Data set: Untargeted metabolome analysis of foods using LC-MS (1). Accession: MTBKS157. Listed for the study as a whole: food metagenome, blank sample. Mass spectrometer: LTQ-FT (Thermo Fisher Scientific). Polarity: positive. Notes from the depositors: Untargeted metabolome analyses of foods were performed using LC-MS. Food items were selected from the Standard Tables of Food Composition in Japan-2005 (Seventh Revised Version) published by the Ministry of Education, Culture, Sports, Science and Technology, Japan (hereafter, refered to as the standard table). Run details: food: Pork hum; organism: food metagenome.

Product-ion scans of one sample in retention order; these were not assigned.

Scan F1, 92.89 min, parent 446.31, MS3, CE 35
292.32(100.0);293.39(28.7)

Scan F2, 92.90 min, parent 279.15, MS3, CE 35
98.99(3.4);108.93(4.6);119.19(3.2);122.54(3.9);130.99(3.2);132.95(10.2);134.95(4.6);137.03(5.8);149.06(7.0);153.15(5.1);155.08(4.8);161.07(13.0);165.04(14.1);169.22(16.4);177.08(12.3);182.95(6.0);187.04(8.3);197.01(7.3);209.39(9.6);220.98(18.5);233.38(12.0);235.20(7.2);237.21(5.7);243.08(35.4);261.22(100.0)

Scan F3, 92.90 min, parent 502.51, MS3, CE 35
163.13(5.6);263.36(6.4);443.31(100.0);486.14(3.5)

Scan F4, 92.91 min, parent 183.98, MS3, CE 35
86.01(100.0);124.89(56.9)

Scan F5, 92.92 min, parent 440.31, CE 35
397.14(33.0);422.17(100.0)

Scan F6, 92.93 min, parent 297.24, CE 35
239.22(3.1);261.28(4.7);279.16(100.0)

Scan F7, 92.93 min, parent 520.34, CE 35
184.01(6.3);449.62(3.9);502.44(100.0)

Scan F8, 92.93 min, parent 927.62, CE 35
464.22(100.0);493.25(15.3);563.49(16.8);653.38(4.9);671.26(28.4);672.64(27.7);685.84(15.6);883.92(37.9);884.65(17.3)

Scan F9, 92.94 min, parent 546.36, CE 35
184.08(79.8);370.88(4.8);485.31(3.2);527.96(46.9);528.59(100.0);531.36(3.7)

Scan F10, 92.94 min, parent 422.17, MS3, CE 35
111.72(5.3);204.81(15.0);266.56(93.8);267.45(100.0);268.14(73.2);378.66(35.0);379.31(83.4);385.24(8.6);394.17(17.4);404.81(19.8)

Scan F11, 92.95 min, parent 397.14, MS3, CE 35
138.29(3.2);154.76(5.6);158.19(4.3);173.00(9.5);195.90(4.7);222.99(6.7);281.10(8.7);299.03(100.0);379.21(10.5)

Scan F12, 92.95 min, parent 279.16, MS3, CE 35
123.08(3.1);133.10(7.0);145.22(4.1);154.96(3.2);159.01(7.2);161.18(7.0);163.01(5.6);165.19(11.3);167.11(3.8);169.00(11.0);183.19(6.7);187.23(5.2);189.12(3.0);205.13(5.7);208.83(5.4);219.19(5.9);221.18(27.2);233.24(8.4);237.24(8.3);243.30(33.6);251.42(5.4);261.21(100.0)
